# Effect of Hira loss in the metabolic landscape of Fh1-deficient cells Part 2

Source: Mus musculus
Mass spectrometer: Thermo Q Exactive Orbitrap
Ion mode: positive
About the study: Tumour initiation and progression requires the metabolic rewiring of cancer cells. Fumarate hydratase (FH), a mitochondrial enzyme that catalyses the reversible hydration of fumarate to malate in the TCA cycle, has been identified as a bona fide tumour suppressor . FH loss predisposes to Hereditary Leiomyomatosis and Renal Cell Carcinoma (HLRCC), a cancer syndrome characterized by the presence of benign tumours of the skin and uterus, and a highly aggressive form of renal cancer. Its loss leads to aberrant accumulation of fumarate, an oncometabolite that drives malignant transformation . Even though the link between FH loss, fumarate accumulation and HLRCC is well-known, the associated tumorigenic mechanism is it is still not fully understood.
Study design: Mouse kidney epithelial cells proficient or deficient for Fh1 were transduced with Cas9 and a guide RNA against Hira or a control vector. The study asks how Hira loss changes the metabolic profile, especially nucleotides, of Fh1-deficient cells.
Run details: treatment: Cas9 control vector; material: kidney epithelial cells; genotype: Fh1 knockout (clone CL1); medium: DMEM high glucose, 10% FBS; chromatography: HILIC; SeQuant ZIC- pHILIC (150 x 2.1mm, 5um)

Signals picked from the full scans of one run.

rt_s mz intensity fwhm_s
74 728.521 3.2e6 17
74 790.571 2.8e6 17
74 697.453 2.8e6 12
74 752.557 2.6e6 14
74 675.439 2.5e6 9
74 778.536 2.3e6 14
74 87.399 2.3e6 16
74 741.479 2.3e6 12
74 726.541 2.3e6 16
74 822.633 1.8e6 12
74 631.413 1.6e6 10
74 653.426 1.6e6 14
74 87.398 1.5e6 14
75 758.568 1.3e8 16
75 760.583 1.2e8 16
75 391.284 1.1e8 16
75 732.553 1.1e8 17
75 786.599 9.9e7 16
75 730.537 4.1e7 16
75 718.573 1.7e7 17
75 704.522 1.6e7 17
75 744.589 1.4e7 17
75 746.568 1.2e7 17
75 772.583 1.2e7 16
75 706.537 1.2e7 16
75 836.614 6.6e6 15
75 718.537 6.0e6 17
75 84.285 3.6e6 16
75 84.509 3.0e6 14
75 690.542 3.0e6 16
75 770.566 3.0e6 15
75 800.615 2.8e6 16
75 798.596 2.7e6 16
75 81.394 2.7e6 15
75 84.283 2.3e6 14
75 702.507 2.2e6 14
75 796.582 2.1e6 14
75 764.557 2.0e6 15
75 716.522 1.9e6 16
75 184.073 1.7e6 16
75 740.557 1.7e6 17
75 763.491 1.6e6 12
75 84.508 1.6e6 15
75 81.393 1.6e6 12
75 785.508 1.6e6 12
75 694.923 1.6e6 15
76 149.023 1.5e7 19
76 746.604 1.5e7 17
76 770.603 8.0e6 17
76 716.558 7.2e6 19
76 502.373 1.5e6 12
78 745.556 4.3e6 15
78 190.050 3.1e6 16
78 678.506 2.5e6 15
78 458.347 1.6e6 14
79 703.574 1.6e7 16
79 701.558 3.8e6 16
79 650.395 3.5e6 14
79 628.382 3.1e6 14
79 675.542 2.2e6 14
79 672.408 2.1e6 16
79 692.557 2.1e6 16
79 436.399 1.9e6 18
79 689.558 1.8e6 15
79 694.421 1.8e6 17
80 279.159 6.0e6 17
80 434.384 3.6e6 18
80 584.356 3.1e6 15
80 606.369 2.7e6 17
80 562.343 2.7e6 16
81 408.368 7.8e6 15
81 246.152 3.7e6 9
81 380.337 2.3e6 14
81 328.211 1.9e6 10
81 359.164 1.7e6 13
83 323.185 4.3e6 14
83 311.185 3.4e6 9
83 219.173 1.8e6 15
84 414.284 1.2e8 15
84 397.258 3.8e7 13
84 285.133 1.5e7 14
84 267.122 1.2e7 14
84 259.169 2.5e6 13
84 540.330 2.0e6 15
84 736.432 1.7e6 13
84 235.190 1.7e6 10
85 341.195 4.1e7 14
85 522.355 7.2e6 14
85 235.154 5.4e6 9
85 391.341 4.2e6 16
85 524.371 3.8e6 13
85 101.060 3.3e6 9
85 692.406 2.9e6 11
85 395.242 2.0e6 14
85 502.292 1.9e6 11
85 379.248 1.8e6 13
85 252.180 1.6e6 8
86 207.159 9.0e6 8
86 239.127 5.2e6 10
86 560.327 5.2e6 9
